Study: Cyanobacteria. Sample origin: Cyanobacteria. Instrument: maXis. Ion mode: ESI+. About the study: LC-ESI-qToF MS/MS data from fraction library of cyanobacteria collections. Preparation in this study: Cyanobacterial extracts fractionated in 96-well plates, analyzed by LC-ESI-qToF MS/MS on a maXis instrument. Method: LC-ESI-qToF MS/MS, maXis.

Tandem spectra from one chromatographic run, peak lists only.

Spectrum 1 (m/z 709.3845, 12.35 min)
158.9598[203]  226.9505[181]  439.1954[127]  495.2609[557]  496.2646[239]  551.3276[369]  552.3397[224]  607.3911[208]  641.4937[127]  663.4482[999]  664.4579[271]  705.4342[120]  707.4431[134]  709.3759[193]

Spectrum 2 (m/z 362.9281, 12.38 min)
90.9791[103]  158.9630[999]  161.0158[78]  226.9499[974]  228.9580[82]  229.0303[88]  263.1233[117]  361.1454[90]

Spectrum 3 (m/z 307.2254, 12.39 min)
74.9478[42]  169.0231[45]  240.8727[41]  265.1353[51]  305.1250[40]  305.1706[175]  305.2155[44]  307.2240[999]

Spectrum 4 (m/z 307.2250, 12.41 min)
45.9649[212]  86.9264[224]  155.0734[418]  210.1279[248]  247.1904[327]  305.2395[999]  307.2206[188]

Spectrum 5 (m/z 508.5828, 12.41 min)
226.9962[660]  228.0200[948]  243.9960[745]  256.3211[626]  279.2714[677]  283.0564[660]  372.0052[711]  436.4236[847]  439.2816[643]  440.2495[745]  486.3945[813]  506.5746[643]  506.6571[660]  506.6967[999]

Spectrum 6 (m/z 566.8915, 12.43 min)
159.0010[296]  227.0054[999]  295.0100[322]  297.0844[39]  362.4424[39]  363.0139[807]  364.0190[52]  365.0146[58]  431.0170[733]  431.1296[40]  432.0150[118]  433.0232[64]  499.0140[85]  508.7052[38]

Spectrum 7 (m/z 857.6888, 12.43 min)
227.0069[999]  363.0140[575]  375.3392[463]  377.3600[530]  447.3801[374]  449.4046[452]  505.4661[525]  549.6204[430]  572.6445[419]  643.6414[647]  645.6617[391]  657.6629[391]  792.8706[419]  854.7545[497]

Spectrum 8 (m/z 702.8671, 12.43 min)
90.9967[118]  159.0010[318]  227.0056[999]  228.0081[233]  289.1634[136]  295.0114[240]  345.2554[89]  363.0146[410]  401.3183[92]  431.0167[989]  432.0154[90]  499.0227[300]  567.0258[126]  648.8533[89]

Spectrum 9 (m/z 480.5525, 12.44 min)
198.2032[921]  227.0007[490]  256.3180[823]  394.2707[705]  439.2635[999]  441.4148[509]  442.4242[725]  478.9863[842]  480.5494[529]

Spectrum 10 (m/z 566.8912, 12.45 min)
159.0023[218]  189.0323[39]  227.0051[890]  228.0070[53]  295.0067[261]  363.0107[999]  364.0171[171]  367.1289[40]  431.0163[566]  432.0152[134]  499.0214[102]  533.9641[37]  564.4172[41]  564.7458[55]

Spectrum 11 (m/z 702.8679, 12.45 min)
137.1670[118]  147.1505[156]  159.0008[451]  227.0050[997]  228.0089[118]  295.0073[111]  345.2444[211]  362.2403[109]  363.0111[270]  431.0145[999]  432.0214[181]  494.6815[195]  499.0192[401]  567.0234[277]

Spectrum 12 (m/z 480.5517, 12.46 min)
109.1234[640]  174.9816[480]  193.1321[653]  227.0043[999]  257.2997[480]  333.7063[493]  342.9512[480]  349.8086[480]  357.7422[653]  364.9048[547]  436.4473[506]  439.2360[986]  441.4077[826]  480.5456[600]

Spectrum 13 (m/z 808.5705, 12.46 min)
146.1509[999]  147.1574[75]  227.0028[257]  227.9983[80]  269.0796[75]  295.0011[87]  364.0308[101]  431.0151[132]  499.0165[113]  639.5247[82]  712.5535[92]  738.7676[80]  796.6360[82]  805.8937[98]

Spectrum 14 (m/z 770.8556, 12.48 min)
108.1055[102]  159.0001[267]  227.0040[999]  361.0475[86]  363.0094[428]  417.1112[143]  431.0148[910]  432.0200[84]  473.1889[92]  499.0166[509]  499.0673[79]  567.0182[414]  635.0278[394]  703.0266[144]

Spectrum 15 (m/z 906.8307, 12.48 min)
159.0031[125]  227.0026[999]  295.0052[102]  363.0085[239]  431.0169[109]  565.3672[75]  567.0178[147]  607.3945[84]  635.0220[209]  703.0282[99]  771.0358[191]  772.0446[67]  839.0367[144]  903.7833[93]

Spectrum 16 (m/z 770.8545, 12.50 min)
108.1041[63]  159.0031[165]  227.0038[999]  228.0048[71]  295.0042[74]  363.0134[592]  431.0191[614]  432.0158[85]  499.0226[764]  501.0200[77]  567.0225[567]  568.0242[75]  635.0258[295]  703.0266[160]

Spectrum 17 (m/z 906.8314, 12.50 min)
159.0012[98]  227.0053[999]  363.0138[249]  431.0239[186]  499.0236[148]  566.3878[101]  567.0278[101]  626.4171[94]  635.0268[311]  703.0359[187]  771.0339[245]  772.0375[136]  839.0392[105]  904.7886[105]
